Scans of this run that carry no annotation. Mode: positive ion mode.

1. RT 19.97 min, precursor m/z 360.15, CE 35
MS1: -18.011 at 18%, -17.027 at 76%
MZ	norm. int.
162.8941	368
179.8944	413
197.9263	392
288.8888	684
324.9006	10000
332.2908	1024
342.0814	3389
342.9714	883

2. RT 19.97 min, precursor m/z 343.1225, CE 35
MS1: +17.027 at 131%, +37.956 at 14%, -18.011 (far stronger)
MZ	norm. int.
181.1118	425
198.8732	428
216.8028	440
241.0970	374
253.0850	1288
255.3129	403
259.1718	749
271.0100	3052
276.2920	392
283.2047	453
289.0720	1842
307.0572	1846
325.2319	10000
326.0751	415

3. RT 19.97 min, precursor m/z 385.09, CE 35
MZ	norm. int.
246.9029	453
259.0422	1241
264.1874	500
264.9715	771
276.8955	5190
294.9447	10000
306.9773	825
319.0670	481
324.9486	6519
331.0975	384
336.9015	589
349.0179	4802
367.1914	10000

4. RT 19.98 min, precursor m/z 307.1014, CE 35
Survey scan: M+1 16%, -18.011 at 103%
MZ	norm. int.
127.0293	500
144.9659	2158
162.7955	746
211.0339	858
222.9126	573
225.0418	433
240.9662	1047
243.0293	773
253.0976	533
259.0789	665
260.9448	2303
271.0432	3701
289.1001	10000
298.6980	380

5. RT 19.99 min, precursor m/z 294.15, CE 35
MZ	norm. int.
276.1753	10000

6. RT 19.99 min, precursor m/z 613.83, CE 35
MZ	norm. int.
200.0357	3428
385.1819	2571
415.6983	2712
443.3138	7012
451.1748	2424
482.5649	6226
483.9296	10000
506.2203	6494
542.2825	2568
555.4789	3975
559.5983	6509
577.3522	6377
595.2957	4690
596.3855	5029

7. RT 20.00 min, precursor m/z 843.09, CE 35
MZ	norm. int.
645.0196	4285
662.2665	10000
716.9098	9785
722.8287	3276
765.0416	6675
778.7465	2303
806.0777	4626
807.3658	3689
824.5912	4790

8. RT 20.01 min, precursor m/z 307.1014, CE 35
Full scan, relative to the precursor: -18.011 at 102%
MZ	norm. int.
126.9743	574
144.9307	1210
162.8983	669
211.0561	394
222.9451	310
229.0332	401
235.1061	306
241.1005	796
242.9843	419
253.0932	394
261.0330	2397
271.1261	3303
278.9868	406
288.9348	10000

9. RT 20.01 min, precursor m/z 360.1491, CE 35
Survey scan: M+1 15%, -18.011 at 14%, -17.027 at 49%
MZ	norm. int.
198.1000	333
258.8134	331
288.8150	404
324.8813	10000
332.2737	729
342.1069	2578
343.0039	596

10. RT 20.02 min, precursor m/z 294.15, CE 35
MZ	norm. int.
276.1282	10000

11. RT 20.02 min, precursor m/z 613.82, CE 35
MZ	norm. int.
198.1952	3345
289.2181	7886
360.9803	4004
455.2455	4241
484.3580	10000
512.2321	4377
523.1526	7490
530.1857	8716
553.5605	4780
570.7949	4482
577.2134	3894
578.4935	3618
595.2282	9731
596.7103	3250

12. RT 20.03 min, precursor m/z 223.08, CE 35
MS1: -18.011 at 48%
MZ	norm. int.
96.9831	544
139.0751	304
156.8266	663
158.9294	515
168.8843	510
176.9689	5278
186.9025	4561
193.0556	380
194.9971	622
204.9035	10000
207.1098	615

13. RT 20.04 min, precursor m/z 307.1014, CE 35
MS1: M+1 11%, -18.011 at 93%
MZ	norm. int.
126.9180	408
145.0425	1185
198.8967	381
211.1000	412
224.9108	373
228.9748	547
240.9138	906
242.8368	784
247.1169	353
253.0468	693
260.9740	1467
271.0391	3237
278.9570	510
288.9708	10000

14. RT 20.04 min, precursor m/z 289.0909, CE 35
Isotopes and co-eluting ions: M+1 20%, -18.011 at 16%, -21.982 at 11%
MZ	norm. int.
127.0170	2529
145.0513	622
198.9871	803
200.0311	459
208.0366	564
210.9854	934
222.9250	861
229.1144	505
240.9011	775
243.0551	1236
253.0398	2856
261.0353	632
271.1238	10000
280.0994	2089

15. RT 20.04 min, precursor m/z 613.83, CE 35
MZ	norm. int.
355.2935	6123
451.1866	1903
452.1760	2996
484.1756	4951
485.3078	1740
498.0299	1694
510.3514	6313
529.1919	1697
559.4811	6211
577.2972	3325
578.2390	5078
594.8764	2588
595.5666	10000
596.2422	3315

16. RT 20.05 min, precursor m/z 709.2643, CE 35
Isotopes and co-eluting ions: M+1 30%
MZ	norm. int.
205.0477	394
223.1476	341
230.2911	466
247.1985	598
331.2719	460
349.1125	416
367.1780	10000
427.1412	378
529.1771	926
546.9787	655
618.5103	592
661.0380	1389
673.2635	853
690.6143	1156

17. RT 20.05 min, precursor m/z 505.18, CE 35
MZ	norm. int.
181.0740	436
325.0579	783
361.1301	620
376.2352	547
387.0895	1310
415.2896	725
451.5385	609
469.2151	1088
474.4460	508
484.9747	724
486.2719	8857
487.1941	10000
488.3283	569
493.3289	719

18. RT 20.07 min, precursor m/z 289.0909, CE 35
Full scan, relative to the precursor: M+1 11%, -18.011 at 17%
MZ	norm. int.
126.9495	3091
144.9188	547
162.8203	681
198.9501	1060
208.0287	405
211.2280	881
223.1201	1081
229.0654	634
235.1063	688
240.8910	399
243.0286	654
253.0468	4495
270.9756	10000
280.1085	2206

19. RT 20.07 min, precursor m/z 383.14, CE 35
MZ	norm. int.
203.0223	852
217.1788	396
221.0893	858
227.1384	527
245.0515	559
263.0493	6338
329.1555	430
347.1471	1329
348.2532	523
365.1737	10000

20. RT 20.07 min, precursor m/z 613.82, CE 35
MZ	norm. int.
232.2486	3564
433.0451	1741
438.1214	2002
442.3065	3772
451.2792	1049
469.2603	1178
529.4136	1113
559.6005	1240
577.0848	2783
577.8538	10000
582.9898	2377
593.4634	2062
595.1431	5142
596.4515	2825

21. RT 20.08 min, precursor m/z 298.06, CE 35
MZ	norm. int.
135.9643	3647
162.8484	1365
178.1220	1354
199.1078	566
202.0298	732
207.9622	6963
231.9532	316
235.0936	339
244.0916	624
262.0877	2539
280.0786	9038
280.9746	395
289.0170	10000

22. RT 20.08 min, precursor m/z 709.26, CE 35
MZ	norm. int.
204.9846	667
229.8080	590
349.1661	568
367.2243	10000
529.1700	869
547.0757	1175
604.7325	421
649.0963	320
688.1384	656
691.0235	1455
698.8265	412

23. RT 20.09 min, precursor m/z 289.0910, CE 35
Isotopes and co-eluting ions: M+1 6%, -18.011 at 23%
MZ	norm. int.
127.0129	3203
144.9420	696
168.9770	515
198.9240	698
208.0847	670
211.0989	1005
222.8755	776
225.1531	565
235.0882	499
240.9018	623
243.0049	2305
252.9599	2561
271.0464	10000
280.0136	1220

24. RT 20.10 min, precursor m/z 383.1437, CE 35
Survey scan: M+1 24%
MZ	norm. int.
203.0448	756
217.1385	428
221.0841	859
245.1820	900
263.0553	6011
329.1632	398
347.1698	1393
348.1604	534
365.1538	10000

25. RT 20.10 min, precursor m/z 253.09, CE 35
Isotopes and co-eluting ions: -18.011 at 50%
MZ	norm. int.
96.9489	324
108.9105	363
137.1514	394
153.0242	428
162.9493	557
181.0175	358
189.0009	761
192.9756	616
198.9353	2214
205.1152	320
206.9714	1686
216.9167	4832
225.2339	399
234.9565	10000

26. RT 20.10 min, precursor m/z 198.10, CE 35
MZ	norm. int.
162.9914	1570
179.9318	10000
180.9602	538

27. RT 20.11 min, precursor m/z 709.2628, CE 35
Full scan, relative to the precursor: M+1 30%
MZ	norm. int.
295.0910	310
350.1042	329
367.1744	10000
529.0049	745
547.1559	825
637.0883	334
690.2149	413
691.1172	1887

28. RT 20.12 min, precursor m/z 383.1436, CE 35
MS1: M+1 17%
MZ	norm. int.
203.0126	754
217.1434	327
221.1191	1022
227.1307	419
245.1815	798
263.0294	6792
329.1930	441
347.1501	1467
348.1413	675
365.1675	10000

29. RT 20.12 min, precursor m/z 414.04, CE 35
MZ	norm. int.
236.1129	454
294.0268	1534
324.0915	10000
377.4102	659
395.0868	1293
396.0698	2615

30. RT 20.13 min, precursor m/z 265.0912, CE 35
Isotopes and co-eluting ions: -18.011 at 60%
MZ	norm. int.
84.9867	306
128.9255	353
171.1056	308
181.0670	475
200.8668	412
209.1228	315
211.1091	798
217.1470	303
218.9466	2810
221.0140	586
223.1764	422
228.8700	2695
237.1132	720
246.9777	10000

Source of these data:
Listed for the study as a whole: food metagenome, blank sample
Mass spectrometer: LTQ-FT (Thermo Fisher Scientific)
Sample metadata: food: Honey; organism: food metagenome
Study: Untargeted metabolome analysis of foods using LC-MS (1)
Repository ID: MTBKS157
